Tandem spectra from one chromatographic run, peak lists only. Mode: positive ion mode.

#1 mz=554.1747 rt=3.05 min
{207.032, 12%},{223.063, 26%},{266.999, 24%},{281.051, 23%},{297.082, 6%},{341.023, 4%},{355.070, 77%},{371.101, 100%},{386.966, 3%},{429.089, 3%},{445.123, 3%},{519.139, 6%},{537.146, 9%},{554.176, 25%}

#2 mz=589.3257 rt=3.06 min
{59.063, 21%},{88.118, 2%},{100.112, 1%},{101.118, 1%},{326.955, 2%},{367.266, 1%},{386.971, 3%},{423.254, 2%},{447.935, 2%},{449.950, 2%},{461.955, 1%},{468.229, 3%},{469.147, 2%},{589.328, 100%}

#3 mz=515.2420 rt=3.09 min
{59.062, 51%},{266.999, 28%},{268.982, 100%},{321.214, 23%},{326.971, 52%},{375.946, 6%},{381.104, 23%},{387.974, 23%},{389.953, 23%},{389.979, 23%},{391.964, 46%},{435.975, 9%},{435.996, 58%},{515.245, 38%}

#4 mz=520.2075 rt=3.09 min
{310.970, 3%},{312.985, 73%},{326.966, 100%},{328.980, 4%},{331.001, 3%},{373.042, 2%},{383.062, 30%},{387.967, 4%},{401.076, 12%},{441.102, 2%},{443.122, 33%},{485.168, 9%},{503.176, 9%},{520.207, 11%}

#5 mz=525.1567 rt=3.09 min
{104.111, 5%},{184.074, 17%},{329.962, 9%},{385.951, 7%},{387.978, 13%},{391.215, 6%},{401.986, 35%},{405.225, 28%},{446.025, 4%},{448.062, 6%},{460.961, 9%},{465.246, 19%},{507.363, 13%},{525.158, 100%}

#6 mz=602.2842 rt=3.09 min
{100.111, 15%},{386.961, 28%},{388.974, 18%},{432.995, 12%},{446.943, 11%},{448.960, 11%},{460.948, 13%},{464.992, 18%},{465.039, 14%},{508.947, 14%},{520.964, 19%},{522.939, 11%},{538.927, 13%},{602.282, 100%}

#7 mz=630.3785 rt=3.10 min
{252.982, 42%},{268.980, 17%},{297.050, 18%},{312.987, 30%},{326.970, 16%},{386.964, 17%},{432.991, 20%},{446.933, 46%},{446.974, 20%},{460.949, 50%},{506.969, 35%},{531.273, 63%},{570.188, 20%},{630.373, 100%}

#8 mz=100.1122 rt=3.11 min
{53.043, 4%},{55.058, 100%},{58.074, 2%},{83.087, 72%},{100.114, 83%}

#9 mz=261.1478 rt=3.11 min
{54.992, 12%},{98.975, 100%},{99.981, 12%},{100.014, 8%},{140.002, 26%},{141.005, 33%},{141.045, 11%},{159.000, 13%},{159.029, 21%},{159.999, 13%},{160.037, 18%},{201.027, 15%},{201.055, 13%},{201.107, 6%}

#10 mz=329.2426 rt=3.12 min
{98.986, 19%},{174.992, 8%},{176.989, 4%},{250.995, 4%},{252.942, 2%},{252.958, 3%},{252.998, 7%},{268.978, 13%},{269.138, 2%},{296.915, 2%},{298.908, 6%},{312.951, 3%},{326.964, 35%},{329.242, 100%}

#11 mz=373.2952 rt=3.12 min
{73.051, 16%},{192.978, 6%},{252.966, 7%},{252.986, 9%},{268.979, 56%},{271.947, 9%},{298.935, 24%},{312.947, 45%},{312.980, 29%},{313.269, 6%},{313.283, 21%},{326.949, 22%},{326.968, 100%},{356.120, 21%}

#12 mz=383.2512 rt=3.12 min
{252.945, 2%},{252.984, 4%},{268.975, 8%},{310.963, 2%},{312.988, 10%},{323.226, 100%},{341.237, 4%},{383.253, 30%}

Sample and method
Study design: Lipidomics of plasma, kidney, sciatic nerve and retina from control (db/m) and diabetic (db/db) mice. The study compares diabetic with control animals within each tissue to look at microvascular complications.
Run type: pooled QC
Dataset: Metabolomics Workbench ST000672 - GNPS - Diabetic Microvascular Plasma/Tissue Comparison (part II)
